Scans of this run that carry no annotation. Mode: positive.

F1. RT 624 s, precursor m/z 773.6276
pic 773.6210 / 659
pic 771.5262 / 239
pic 494.3896 / 227
pic 493.3863 / 327
pic 492.3741 / 246
pic 491.3703 / 999
pic 476.3727 / 245
pic 435.3451 / 296
pic 417.3335 / 267
pic 355.0795 / 268

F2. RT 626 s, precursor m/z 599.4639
pic 599.4629 / 999
pic 499.3844 / 39
pic 499.3623 / 44
pic 322.2408 / 40
pic 321.2406 / 113
pic 318.2129 / 141
pic 317.2092 / 957
pic 305.2416 / 51
pic 279.2317 / 58
pic 246.2284 / 57

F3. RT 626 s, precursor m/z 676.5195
pic 676.5247 / 322
pic 657.5075 / 563
pic 504.3683 / 256
pic 503.3740 / 267
pic 447.3092 / 253
pic 433.2899 / 999
pic 420.2897 / 261
pic 351.2154 / 261
pic 322.1762 / 307
pic 223.1269 / 295

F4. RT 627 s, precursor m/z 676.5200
pic 657.4991 / 638
pic 646.4773 / 281
pic 546.3830 / 552
pic 545.3823 / 865
pic 461.3193 / 270
pic 433.2921 / 999
pic 322.1746 / 274
pic 321.1761 / 323
pic 267.1188 / 264
pic 223.1334 / 267

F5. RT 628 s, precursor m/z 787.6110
pic 617.5092 / 760
pic 508.3909 / 466
pic 507.3615 / 588
pic 505.3871 / 631
pic 494.3995 / 353
pic 493.3889 / 999
pic 491.3708 / 331
pic 279.2345 / 539
pic 277.2159 / 548
pic 265.2531 / 395

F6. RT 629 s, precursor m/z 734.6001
pic 731.5134 / 183
pic 545.3788 / 240
pic 411.3594 / 179
pic 363.1940 / 202
pic 345.1789 / 999
pic 317.1841 / 324
pic 279.1313 / 205
pic 271.1815 / 308
pic 260.1270 / 182
pic 244.1689 / 179

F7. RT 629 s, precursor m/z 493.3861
pic 493.3879 / 873
pic 490.3213 / 72
pic 401.3363 / 89
pic 382.2657 / 227
pic 381.2598 / 999
pic 270.1398 / 110
pic 269.1395 / 367
pic 251.0500 / 76
pic 224.0961 / 79
pic 223.1377 / 82

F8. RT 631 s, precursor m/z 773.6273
pic 773.6254 / 622
pic 601.5224 / 300
pic 494.3898 / 268
pic 493.3942 / 406
pic 492.3781 / 428
pic 491.3747 / 999
pic 475.3802 / 217
pic 339.2859 / 236
pic 290.2823 / 409
pic 263.2367 / 216

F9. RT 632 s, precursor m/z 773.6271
pic 773.6179 / 776
pic 602.5187 / 687
pic 601.5245 / 823
pic 493.3883 / 381
pic 491.3718 / 999
pic 477.3519 / 618
pic 476.3825 / 407
pic 475.3713 / 680
pic 435.3392 / 438
pic 277.2183 / 493

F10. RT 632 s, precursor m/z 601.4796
pic 601.4799 / 999
pic 599.4598 / 71
pic 349.2704 / 27
pic 323.1681 / 23
pic 321.2399 / 34
pic 320.2296 / 66
pic 319.2251 / 303
pic 318.2083 / 23
pic 317.2072 / 89
pic 281.2387 / 24

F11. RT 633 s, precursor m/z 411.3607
pic 411.3589 / 999
pic 393.3493 / 55
pic 353.3260 / 80
pic 275.2727 / 211
pic 217.1601 / 52
pic 215.1367 / 57
pic 214.1770 / 53
pic 201.1196 / 50
pic 177.1631 / 46
pic 175.1107 / 96

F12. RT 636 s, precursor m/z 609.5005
pic 498.2760 / 166
pic 496.2715 / 323
pic 495.2659 / 999
pic 440.2049 / 226
pic 439.2041 / 390
pic 384.1396 / 188
pic 383.1371 / 201
pic 313.2743 / 445
pic 279.2317 / 284
pic 181.1256 / 198

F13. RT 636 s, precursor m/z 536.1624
pic 415.0340 / 223
pic 345.9797 / 420
pic 344.9746 / 550
pic 301.0567 / 492
pic 300.0620 / 788
pic 299.0618 / 999
pic 282.2778 / 237
pic 281.0544 / 257
pic 225.0384 / 201
pic 186.9828 / 206

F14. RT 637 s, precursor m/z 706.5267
pic 706.5306 / 999
pic 594.3974 / 174
pic 533.4140 / 186
pic 493.3876 / 146
pic 423.2706 / 153
pic 338.2331 / 340
pic 337.2319 / 408
pic 265.1761 / 503
pic 193.1227 / 205
pic 177.0865 / 373

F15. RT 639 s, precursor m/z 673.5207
pic 673.5178 / 130
pic 426.3248 / 111
pic 425.3201 / 200
pic 338.2351 / 271
pic 337.2347 / 935
pic 265.1755 / 741
pic 194.1184 / 145
pic 193.1197 / 651
pic 178.1000 / 132
pic 177.0878 / 999

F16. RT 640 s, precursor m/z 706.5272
pic 706.5236 / 999
pic 688.5178 / 103
pic 595.3892 / 133
pic 594.3971 / 282
pic 550.4038 / 173
pic 493.3881 / 187
pic 423.2729 / 160
pic 405.2620 / 131
pic 313.2145 / 168
pic 265.1783 / 195

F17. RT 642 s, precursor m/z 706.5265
pic 706.5287 / 999
pic 669.5297 / 117
pic 595.3960 / 130
pic 594.4003 / 645
pic 533.4211 / 159
pic 493.3804 / 145
pic 482.2796 / 112
pic 362.1904 / 140
pic 219.1757 / 116
pic 193.1259 / 112

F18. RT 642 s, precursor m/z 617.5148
pic 615.4899 / 382
pic 458.3690 / 261
pic 457.3625 / 508
pic 333.2005 / 268
pic 279.2330 / 440
pic 265.2515 / 310
pic 224.0957 / 213
pic 223.0926 / 999
pic 205.0850 / 397
pic 189.1639 / 184

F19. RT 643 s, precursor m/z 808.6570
pic 806.5740 / 321
pic 604.5394 / 413
pic 603.5382 / 323
pic 601.5120 / 323
pic 509.3900 / 999
pic 493.3813 / 341
pic 493.3555 / 341
pic 339.2982 / 285
pic 277.2134 / 393
pic 227.1324 / 532

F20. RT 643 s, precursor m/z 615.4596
pic 613.4797 / 334
pic 596.4689 / 200
pic 458.3666 / 616
pic 457.3661 / 999
pic 335.2647 / 198
pic 333.2026 / 208
pic 319.2263 / 511
pic 223.0969 / 290
pic 221.0491 / 190
pic 181.0806 / 432

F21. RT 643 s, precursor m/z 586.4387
pic 532.3771 / 42
pic 531.3761 / 103
pic 530.3738 / 263
pic 476.3230 / 57
pic 475.3144 / 313
pic 474.3120 / 999
pic 419.2528 / 93
pic 418.2502 / 344
pic 362.1906 / 121
pic 326.3322 / 36

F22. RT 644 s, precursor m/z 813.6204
pic 813.6156 / 999
pic 811.5914 / 156
pic 809.6090 / 134
pic 725.4944 / 116
pic 695.4913 / 145
pic 601.5240 / 119
pic 535.2780 / 170
pic 449.2936 / 118
pic 337.2656 / 122
pic 211.0901 / 174

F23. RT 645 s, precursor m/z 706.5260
pic 706.5259 / 999
pic 594.4017 / 244
pic 530.3761 / 490
pic 529.3862 / 111
pic 474.3058 / 187
pic 428.2354 / 146
pic 411.3658 / 119
pic 404.3011 / 109
pic 376.2586 / 162
pic 362.2031 / 104

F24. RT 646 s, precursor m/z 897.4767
pic 676.3543 / 289
pic 675.3555 / 461
pic 621.2982 / 82
pic 620.3074 / 127
pic 619.2918 / 661
pic 565.2424 / 87
pic 564.2269 / 318
pic 563.2271 / 999
pic 415.1719 / 378
pic 219.1037 / 82

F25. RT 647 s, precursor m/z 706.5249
pic 706.5322 / 999
pic 674.4896 / 165
pic 595.4008 / 169
pic 594.3860 / 241
pic 530.3948 / 197
pic 493.3948 / 150
pic 398.1436 / 149
pic 359.0505 / 193
pic 357.2346 / 162
pic 344.1888 / 171

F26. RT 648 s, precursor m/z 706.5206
pic 706.5199 / 999
pic 704.5362 / 168
pic 674.4929 / 233
pic 594.3947 / 238
pic 483.2762 / 275
pic 475.3712 / 202
pic 286.1184 / 172
pic 265.2066 / 202
pic 225.0668 / 193
pic 199.1128 / 174

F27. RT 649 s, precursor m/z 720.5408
pic 720.5367 / 999
pic 717.5584 / 138
pic 609.4077 / 230
pic 608.4191 / 453
pic 565.4323 / 153
pic 564.4257 / 342
pic 553.9954 / 96
pic 548.3933 / 150
pic 452.2982 / 187
pic 183.1345 / 121

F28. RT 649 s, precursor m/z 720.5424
pic 720.5384 / 999
pic 609.4070 / 211
pic 608.4080 / 322
pic 565.4296 / 142
pic 564.4240 / 241
pic 452.3037 / 171
pic 432.2830 / 96
pic 384.1702 / 98
pic 339.3030 / 93
pic 197.1310 / 115

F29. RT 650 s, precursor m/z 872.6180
pic 872.6182 / 999
pic 870.6210 / 176
pic 593.2768 / 173
pic 533.2418 / 167
pic 436.3665 / 91
pic 326.1363 / 99
pic 325.1260 / 95
pic 277.1261 / 92
pic 233.0874 / 101
pic 190.1292 / 91

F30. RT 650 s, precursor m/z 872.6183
pic 872.6232 / 999
pic 870.6004 / 133
pic 812.5678 / 69
pic 593.2717 / 196
pic 455.2724 / 75
pic 412.3544 / 83
pic 387.1853 / 69
pic 374.1927 / 84
pic 325.1270 / 153
pic 316.1481 / 91

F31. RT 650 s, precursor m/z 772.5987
pic 770.6055 / 234
pic 491.3669 / 373
pic 307.2655 / 338
pic 285.0938 / 451
pic 283.0769 / 288
pic 267.0848 / 999
pic 265.0710 / 384
pic 249.0728 / 218
pic 237.0778 / 240
pic 221.0791 / 234

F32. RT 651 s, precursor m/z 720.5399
pic 720.5380 / 999
pic 609.4224 / 181
pic 608.4160 / 316
pic 564.4199 / 72
pic 548.3905 / 92
pic 496.2922 / 164
pic 493.3944 / 50
pic 436.2642 / 86
pic 324.1473 / 148
pic 278.1382 / 48

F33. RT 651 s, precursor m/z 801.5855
pic 799.6058 / 683
pic 798.5950 / 336
pic 507.3695 / 340
pic 505.4016 / 469
pic 503.3677 / 999
pic 499.2223 / 306
pic 483.3687 / 496
pic 247.2394 / 303
pic 247.1907 / 323
pic 227.1314 / 286

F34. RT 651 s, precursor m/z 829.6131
pic 829.6129 / 999
pic 827.6853 / 138
pic 827.6009 / 653
pic 825.6100 / 131
pic 769.5522 / 120
pic 701.4785 / 154
pic 699.4855 / 248
pic 531.3577 / 211
pic 406.2306 / 148
pic 341.3045 / 122

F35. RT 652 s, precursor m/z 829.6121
pic 829.6108 / 999
pic 827.6168 / 598
pic 769.5883 / 144
pic 699.4855 / 149
pic 602.5291 / 154
pic 529.3911 / 140
pic 515.3700 / 155
pic 494.3812 / 123
pic 263.2383 / 130
pic 259.1346 / 119

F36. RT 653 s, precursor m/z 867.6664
pic 593.2688 / 128
pic 592.2551 / 119
pic 436.2334 / 183
pic 381.1774 / 128
pic 380.1710 / 455
pic 362.1579 / 999
pic 360.1412 / 166
pic 334.1674 / 130
pic 323.1082 / 129
pic 290.1704 / 136

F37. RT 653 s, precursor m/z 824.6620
pic 523.3593 / 443
pic 510.3845 / 553
pic 509.3848 / 999
pic 507.3705 / 491
pic 493.3911 / 511
pic 491.3673 / 578
pic 489.3590 / 504
pic 339.2818 / 411
pic 227.1289 / 678
pic 209.1510 / 389

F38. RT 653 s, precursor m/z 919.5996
pic 919.5991 / 999
pic 917.1708 / 106
pic 642.3186 / 112
pic 641.2984 / 320
pic 640.2830 / 124
pic 633.5264 / 104
pic 593.2387 / 228
pic 461.2337 / 110
pic 235.2054 / 105
pic 227.2033 / 106

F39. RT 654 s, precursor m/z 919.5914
pic 919.5927 / 999
pic 903.5329 / 166
pic 642.2959 / 346
pic 641.2972 / 361
pic 641.2253 / 305
pic 640.3079 / 124
pic 626.2739 / 183
pic 625.2750 / 159
pic 621.2570 / 136
pic 581.2724 / 330

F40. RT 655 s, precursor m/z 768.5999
pic 526.4037 / 356
pic 481.3376 / 406
pic 480.3308 / 603
pic 442.2713 / 296
pic 424.2739 / 999
pic 368.2110 / 491
pic 350.1909 / 639
pic 284.1498 / 330
pic 267.0843 / 400
pic 249.0764 / 292

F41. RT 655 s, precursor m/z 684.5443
pic 569.4236 / 97
pic 404.2030 / 113
pic 393.3236 / 91
pic 313.1153 / 129
pic 296.1180 / 95
pic 295.1222 / 280
pic 257.0642 / 96
pic 239.0543 / 999
pic 221.0443 / 379
pic 179.0766 / 127

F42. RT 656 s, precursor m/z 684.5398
pic 609.4423 / 89
pic 383.2352 / 110
pic 295.1211 / 270
pic 263.1864 / 90
pic 257.0597 / 90
pic 241.0701 / 105
pic 240.0630 / 111
pic 239.0533 / 999
pic 221.0423 / 224
pic 193.0482 / 112

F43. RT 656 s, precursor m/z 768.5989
pic 554.4083 / 383
pic 480.3348 / 999
pic 424.2720 / 797
pic 351.1960 / 416
pic 350.1970 / 594
pic 322.2058 / 266
pic 322.1278 / 259
pic 312.1448 / 264
pic 294.1318 / 332
pic 278.1349 / 221

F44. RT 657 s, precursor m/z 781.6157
pic 525.3573 / 452
pic 465.3658 / 366
pic 337.1476 / 477
pic 336.1429 / 886
pic 318.1369 / 345
pic 291.1408 / 354
pic 290.1364 / 999
pic 279.0849 / 467
pic 261.2238 / 407
pic 244.1302 / 411

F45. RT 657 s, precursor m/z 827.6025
pic 827.6116 / 999
pic 825.6041 / 240
pic 617.5023 / 195
pic 554.4515 / 153
pic 505.3231 / 167
pic 494.3898 / 225
pic 363.2619 / 156
pic 265.0783 / 157
pic 211.1294 / 153
pic 175.1503 / 236

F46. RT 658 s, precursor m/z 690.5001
pic 690.4973 / 999
pic 687.6513 / 102
pic 579.3691 / 147
pic 578.3712 / 167
pic 577.3737 / 791
pic 466.2576 / 115
pic 465.2486 / 192
pic 273.1250 / 111
pic 241.0772 / 99
pic 180.0346 / 108

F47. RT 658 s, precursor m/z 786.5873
pic 786.5842 / 999
pic 784.5724 / 151
pic 783.6006 / 47
pic 672.4357 / 33
pic 531.3679 / 34
pic 529.3548 / 43
pic 506.3851 / 51
pic 503.3757 / 57
pic 291.1353 / 60
pic 245.1480 / 34

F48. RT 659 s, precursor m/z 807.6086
pic 807.6063 / 999
pic 773.6345 / 131
pic 525.3600 / 193
pic 510.4103 / 195
pic 509.3793 / 422
pic 491.3731 / 132
pic 479.3652 / 177
pic 263.2403 / 132
pic 261.2273 / 133
pic 227.1281 / 221

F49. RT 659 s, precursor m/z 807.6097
pic 807.6093 / 999
pic 615.4842 / 126
pic 603.5298 / 162
pic 599.4925 / 120
pic 527.3691 / 155
pic 509.3813 / 167
pic 507.3599 / 118
pic 503.3651 / 113
pic 493.3843 / 193
pic 227.1299 / 130

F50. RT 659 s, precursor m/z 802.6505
pic 800.6047 / 201
pic 798.5776 / 223
pic 602.5593 / 263
pic 599.5109 / 225
pic 505.3845 / 966
pic 504.3812 / 736
pic 503.3691 / 999
pic 489.3671 / 203
pic 487.3391 / 230
pic 353.2689 / 220

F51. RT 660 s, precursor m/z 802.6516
pic 800.5884 / 167
pic 601.5096 / 393
pic 505.3885 / 999
pic 504.3707 / 160
pic 503.3737 / 876
pic 468.3791 / 157
pic 380.2472 / 193
pic 263.2357 / 163
pic 243.2060 / 154
pic 241.0691 / 233

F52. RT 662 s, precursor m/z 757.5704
pic 757.5694 / 999
pic 715.5197 / 25
pic 689.4937 / 25
pic 645.4768 / 36
pic 645.4407 / 78
pic 515.3398 / 24
pic 503.3691 / 28
pic 297.2580 / 24
pic 231.0282 / 26
pic 208.1463 / 26

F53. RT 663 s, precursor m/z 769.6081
pic 599.5165 / 662
pic 489.3603 / 627
pic 481.3282 / 642
pic 480.3387 / 783
pic 442.2787 / 999
pic 417.3379 / 642
pic 368.2073 / 582
pic 340.1324 / 808
pic 278.1375 / 522
pic 243.1597 / 587

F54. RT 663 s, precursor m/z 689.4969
pic 689.4960 / 999
pic 579.3836 / 171
pic 578.3769 / 94
pic 577.3714 / 289
pic 242.0775 / 54
pic 241.0723 / 301
pic 223.0625 / 74
pic 221.0460 / 42
pic 197.0802 / 82
pic 195.0637 / 70

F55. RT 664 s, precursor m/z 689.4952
pic 689.4966 / 999
pic 580.3868 / 51
pic 579.3814 / 72
pic 578.3712 / 58
pic 577.3727 / 215
pic 465.2452 / 27
pic 241.0737 / 123
pic 223.0630 / 47
pic 197.0817 / 58
pic 195.0661 / 96

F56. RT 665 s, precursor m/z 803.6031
pic 803.5965 / 999
pic 801.6132 / 671
pic 799.6021 / 404
pic 688.4757 / 336
pic 673.4681 / 300
pic 617.5071 / 233
pic 505.3979 / 368
pic 505.3506 / 239
pic 494.3904 / 275
pic 339.2942 / 253

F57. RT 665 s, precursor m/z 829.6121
pic 829.6143 / 999
pic 827.5956 / 384
pic 811.5961 / 396
pic 728.4927 / 274
pic 700.4907 / 319
pic 699.4718 / 274
pic 532.3633 / 227
pic 462.2948 / 233
pic 377.2236 / 422
pic 319.2185 / 223

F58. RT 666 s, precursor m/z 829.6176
pic 829.6104 / 999
pic 827.6241 / 439
pic 826.6216 / 447
pic 811.6062 / 279
pic 713.5004 / 609
pic 687.4800 / 527
pic 606.3796 / 378
pic 587.3879 / 496
pic 421.2137 / 291
pic 403.2899 / 267

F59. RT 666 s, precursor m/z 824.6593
pic 822.6263 / 322
pic 602.5215 / 322
pic 601.5151 / 378
pic 525.3701 / 256
pic 507.3687 / 278
pic 494.3811 / 284
pic 493.3910 / 999
pic 491.3790 / 382
pic 323.1606 / 290
pic 227.1305 / 290

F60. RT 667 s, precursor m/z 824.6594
pic 821.6199 / 172
pic 779.6279 / 202
pic 699.4921 / 164
pic 547.3923 / 274
pic 494.3871 / 377
pic 493.3868 / 999
pic 492.3626 / 189
pic 491.3738 / 758
pic 379.2104 / 169
pic 219.2117 / 164

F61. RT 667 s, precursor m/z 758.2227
pic 503.1071 / 246
pic 415.0388 / 428
pic 360.0324 / 319
pic 359.0250 / 811
pic 355.0663 / 280
pic 301.0563 / 208
pic 299.0608 / 999
pic 281.0511 / 215
pic 239.0956 / 253
pic 225.0437 / 377

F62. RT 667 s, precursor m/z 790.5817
pic 790.5813 / 999
pic 788.5925 / 131
pic 787.5764 / 313
pic 617.5190 / 146
pic 601.5322 / 169
pic 507.3758 / 217
pic 493.3907 / 458
pic 491.3668 / 170
pic 281.2717 / 157
pic 259.2005 / 125

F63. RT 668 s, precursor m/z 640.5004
pic 640.5028 / 687
pic 605.4544 / 798
pic 577.4539 / 631
pic 571.4558 / 553
pic 435.3008 / 581
pic 341.3026 / 999
pic 339.2878 / 553
pic 337.2791 / 754
pic 313.1969 / 665
pic 282.2780 / 564

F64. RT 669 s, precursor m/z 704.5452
pic 645.5035 / 458
pic 639.4826 / 268
pic 462.2861 / 272
pic 435.2898 / 312
pic 434.2895 / 818
pic 411.3566 / 272
pic 322.1649 / 704
pic 304.1576 / 621
pic 286.1448 / 999
pic 276.1623 / 301

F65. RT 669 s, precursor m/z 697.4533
pic 695.4749 / 183
pic 641.4960 / 153
pic 640.5526 / 170
pic 639.4957 / 999
pic 383.3302 / 155
pic 337.2861 / 137
pic 325.2588 / 153
pic 325.2001 / 208
pic 229.2073 / 162
pic 189.1600 / 229

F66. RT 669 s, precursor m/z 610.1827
pic 418.9941 / 195
pic 415.0349 / 163
pic 357.0655 / 189
pic 356.0713 / 251
pic 355.0691 / 999
pic 299.0604 / 447
pic 285.0087 / 422
pic 281.0493 / 126
pic 266.9986 / 155
pic 239.0946 / 399

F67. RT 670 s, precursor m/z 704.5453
pic 704.5357 / 644
pic 639.4950 / 564
pic 546.4164 / 420
pic 462.2858 / 705
pic 435.2936 / 491
pic 434.2891 / 939
pic 350.1589 / 572
pic 322.1658 / 999
pic 304.1566 / 669
pic 286.1422 / 937

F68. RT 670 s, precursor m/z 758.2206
pic 429.0886 / 195
pic 415.0373 / 371
pic 360.0292 / 175
pic 359.0282 / 452
pic 355.0670 / 365
pic 341.0186 / 197
pic 300.0632 / 245
pic 299.0615 / 999
pic 281.0490 / 166
pic 239.0944 / 353

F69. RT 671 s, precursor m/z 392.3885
pic 392.3870 / 435
pic 390.2492 / 82
pic 374.3745 / 116
pic 366.3908 / 82
pic 366.1477 / 82
pic 365.3951 / 241
pic 364.3907 / 999
pic 308.0201 / 79
pic 209.0878 / 81
pic 182.1537 / 127

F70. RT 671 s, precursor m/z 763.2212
pic 417.0317 / 325
pic 361.0257 / 339
pic 360.0303 / 364
pic 359.0314 / 396
pic 301.0591 / 329
pic 300.0661 / 296
pic 299.0607 / 999
pic 281.0505 / 280
pic 239.0946 / 380
pic 225.0452 / 278

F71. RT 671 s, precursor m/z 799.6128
pic 797.5943 / 999
pic 795.6075 / 181
pic 577.5228 / 146
pic 551.3867 / 130
pic 539.3698 / 150
pic 517.3663 / 145
pic 503.3736 / 165
pic 501.3502 / 204
pic 497.3882 / 330
pic 272.1687 / 125

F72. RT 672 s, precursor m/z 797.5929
pic 797.5948 / 999
pic 733.5720 / 135
pic 641.5083 / 158
pic 639.5007 / 211
pic 501.3713 / 150
pic 497.4077 / 120
pic 318.2467 / 120
pic 275.2857 / 138
pic 265.2529 / 176
pic 203.1810 / 118

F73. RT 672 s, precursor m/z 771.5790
pic 771.5777 / 999
pic 769.5955 / 268
pic 559.4128 / 165
pic 475.3674 / 161
pic 452.2316 / 230
pic 433.2924 / 200
pic 381.2313 / 190
pic 356.2593 / 180
pic 339.2863 / 159
pic 277.2238 / 186

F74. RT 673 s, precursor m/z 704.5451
pic 704.5437 / 406
pic 462.2854 / 791
pic 434.2866 / 999
pic 355.0636 / 152
pic 350.1596 / 733
pic 323.1677 / 190
pic 322.1666 / 872
pic 304.1530 / 654
pic 287.1472 / 162
pic 286.1438 / 953

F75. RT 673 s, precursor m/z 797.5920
pic 797.5921 / 999
pic 795.6266 / 225
pic 795.5726 / 158
pic 778.8411 / 164
pic 515.3311 / 140
pic 459.3777 / 158
pic 407.3354 / 150
pic 376.2570 / 162
pic 251.2319 / 139
pic 235.0595 / 136

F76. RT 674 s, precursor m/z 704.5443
pic 704.5338 / 169
pic 546.4133 / 167
pic 463.2806 / 260
pic 462.2805 / 610
pic 435.2929 / 240
pic 434.2868 / 627
pic 350.1574 / 999
pic 322.1627 / 959
pic 304.1561 / 452
pic 286.1418 / 807

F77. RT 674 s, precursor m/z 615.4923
pic 613.4758 / 764
pic 581.4415 / 378
pic 403.9810 / 384
pic 357.0640 / 743
pic 356.0722 / 999
pic 333.2776 / 314
pic 333.2420 / 408
pic 331.2205 / 463
pic 285.0084 / 332
pic 223.0938 / 362

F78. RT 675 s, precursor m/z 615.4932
pic 615.4913 / 999
pic 613.4820 / 172
pic 505.3452 / 178
pic 459.3718 / 118
pic 334.2455 / 176
pic 333.2382 / 267
pic 331.2231 / 172
pic 279.1532 / 129
pic 235.1804 / 132
pic 223.0912 / 323

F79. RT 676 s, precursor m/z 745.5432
pic 745.5540 / 999
pic 743.6002 / 130
pic 658.4559 / 180
pic 657.4455 / 249
pic 575.5057 / 155
pic 489.3628 / 119
pic 433.3104 / 389
pic 433.2383 / 114
pic 333.2137 / 125
pic 191.1799 / 139

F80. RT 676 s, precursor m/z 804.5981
pic 804.5892 / 999
pic 711.5251 / 101
pic 673.4640 / 154
pic 601.5190 / 99
pic 522.3659 / 176
pic 516.5153 / 144
pic 508.3667 / 110
pic 503.4375 / 120
pic 493.3940 / 123
pic 491.3963 / 140

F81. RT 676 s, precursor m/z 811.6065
pic 811.6008 / 999
pic 809.6407 / 147
pic 808.5944 / 217
pic 513.4229 / 203
pic 495.3723 / 181
pic 493.3882 / 217
pic 491.3722 / 144
pic 469.2607 / 183
pic 198.1331 / 233
pic 187.1485 / 145

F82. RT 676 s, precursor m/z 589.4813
pic 589.4832 / 607
pic 587.5372 / 219
pic 587.3328 / 116
pic 560.4099 / 108
pic 526.0000 / 108
pic 337.2317 / 85
pic 333.2391 / 999
pic 283.2477 / 86
pic 235.1258 / 91
pic 194.1203 / 107

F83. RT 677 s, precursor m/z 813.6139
pic 813.6218 / 999
pic 811.6061 / 271
pic 811.5794 / 257
pic 545.3871 / 126
pic 531.3970 / 105
pic 531.3170 / 162
pic 515.3691 / 165
pic 390.1819 / 102
pic 387.1671 / 105
pic 227.1997 / 115

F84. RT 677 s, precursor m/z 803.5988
pic 803.5949 / 999
pic 801.6288 / 352
pic 799.6038 / 216
pic 692.4659 / 272
pic 499.3561 / 203
pic 447.3557 / 187
pic 443.3705 / 196
pic 337.2699 / 181
pic 193.1046 / 176
pic 184.0827 / 210

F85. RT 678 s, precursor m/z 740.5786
pic 721.5325 / 161
pic 439.2997 / 159
pic 393.3290 / 159
pic 378.3178 / 351
pic 377.3196 / 999
pic 333.2083 / 151
pic 315.2314 / 263
pic 308.2171 / 185
pic 272.2014 / 200
pic 233.2257 / 161

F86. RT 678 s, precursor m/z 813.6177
pic 813.6182 / 999
pic 811.6057 / 281
pic 798.9918 / 131
pic 745.6076 / 127
pic 601.5211 / 265
pic 531.4271 / 152
pic 517.3943 / 124
pic 513.3892 / 162
pic 321.2378 / 136
pic 310.1368 / 132

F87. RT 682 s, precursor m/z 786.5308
pic 664.4257 / 130
pic 663.4442 / 262
pic 609.3860 / 112
pic 608.3979 / 252
pic 607.3860 / 717
pic 553.3400 / 111
pic 552.3293 / 375
pic 551.3275 / 999
pic 496.2642 / 113
pic 495.2677 / 363

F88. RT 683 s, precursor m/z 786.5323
pic 783.5750 / 106
pic 665.4692 / 130
pic 664.4833 / 151
pic 663.4517 / 267
pic 608.3926 / 505
pic 607.3883 / 812
pic 599.5301 / 104
pic 552.3369 / 398
pic 551.3278 / 999
pic 495.2638 / 438

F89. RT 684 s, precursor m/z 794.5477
pic 664.4490 / 194
pic 663.4567 / 225
pic 608.3912 / 167
pic 607.3917 / 999
pic 554.3505 / 113
pic 552.3280 / 180
pic 551.3296 / 699
pic 496.2659 / 105
pic 495.2873 / 215
pic 183.1390 / 85

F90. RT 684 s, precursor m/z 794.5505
pic 665.4994 / 150
pic 664.4510 / 174
pic 663.4733 / 324
pic 608.3981 / 478
pic 607.3968 / 999
pic 552.3339 / 371
pic 551.3288 / 675
pic 495.2649 / 329
pic 279.2378 / 152
pic 221.1354 / 137

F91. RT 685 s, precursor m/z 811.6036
pic 811.6033 / 999
pic 809.5881 / 147
pic 727.5233 / 123
pic 685.4446 / 133
pic 666.3281 / 126
pic 529.3483 / 133
pic 515.3727 / 170
pic 495.3979 / 134
pic 491.3790 / 123
pic 319.2303 / 117

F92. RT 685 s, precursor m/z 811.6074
pic 811.6030 / 999
pic 809.6025 / 183
pic 807.6255 / 57
pic 530.3450 / 87
pic 491.3765 / 66
pic 465.2887 / 58
pic 401.2342 / 66
pic 319.2220 / 92
pic 265.2550 / 60
pic 185.1387 / 79

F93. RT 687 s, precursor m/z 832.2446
pic 830.6310 / 455
pic 829.6138 / 371
pic 416.0331 / 342
pic 359.0290 / 261
pic 356.0645 / 722
pic 355.0693 / 999
pic 299.0551 / 562
pic 285.0088 / 512
pic 223.0712 / 233
pic 221.0842 / 329

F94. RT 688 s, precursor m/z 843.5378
pic 841.6224 / 226
pic 762.5556 / 155
pic 752.4498 / 156
pic 566.2451 / 313
pic 565.2437 / 999
pic 504.2518 / 198
pic 503.2410 / 263
pic 419.3106 / 176
pic 373.0760 / 161
pic 355.0677 / 168

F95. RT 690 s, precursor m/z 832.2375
pic 416.0408 / 168
pic 415.0361 / 169
pic 357.0615 / 197
pic 356.0682 / 223
pic 355.0675 / 999
pic 300.0603 / 145
pic 299.0630 / 411
pic 281.0533 / 147
pic 239.0926 / 387
pic 225.0382 / 164

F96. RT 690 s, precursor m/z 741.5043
pic 741.5018 / 999
pic 739.3330 / 41
pic 463.2778 / 50
pic 423.3623 / 59
pic 421.3105 / 76
pic 418.9937 / 46
pic 259.2498 / 66
pic 202.1256 / 49
pic 177.1639 / 55
pic 177.0949 / 41

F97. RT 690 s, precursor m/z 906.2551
pic 903.5748 / 257
pic 886.5556 / 199
pic 623.2422 / 182
pic 489.0595 / 170
pic 430.1158 / 232
pic 429.0868 / 626
pic 359.0343 / 333
pic 356.0675 / 302
pic 355.0682 / 999
pic 239.0938 / 224

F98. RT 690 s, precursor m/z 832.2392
pic 429.0889 / 135
pic 416.0340 / 159
pic 415.0378 / 308
pic 359.0288 / 226
pic 357.0672 / 136
pic 356.0713 / 281
pic 355.0686 / 999
pic 299.0636 / 586
pic 281.0492 / 207
pic 239.0956 / 343

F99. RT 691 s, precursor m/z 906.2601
pic 903.5545 / 284
pic 431.0874 / 224
pic 430.0891 / 255
pic 429.0896 / 577
pic 359.0249 / 279
pic 355.0717 / 999
pic 299.0632 / 361
pic 281.0536 / 189
pic 239.0975 / 529
pic 225.0445 / 327

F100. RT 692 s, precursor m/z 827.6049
pic 827.5999 / 202
pic 489.0487 / 211
pic 435.2793 / 198
pic 373.0887 / 305
pic 360.0251 / 271
pic 359.0293 / 498
pic 355.0698 / 999
pic 344.9814 / 189
pic 299.0629 / 417
pic 281.0485 / 187

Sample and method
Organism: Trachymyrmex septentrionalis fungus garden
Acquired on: maXis
Sample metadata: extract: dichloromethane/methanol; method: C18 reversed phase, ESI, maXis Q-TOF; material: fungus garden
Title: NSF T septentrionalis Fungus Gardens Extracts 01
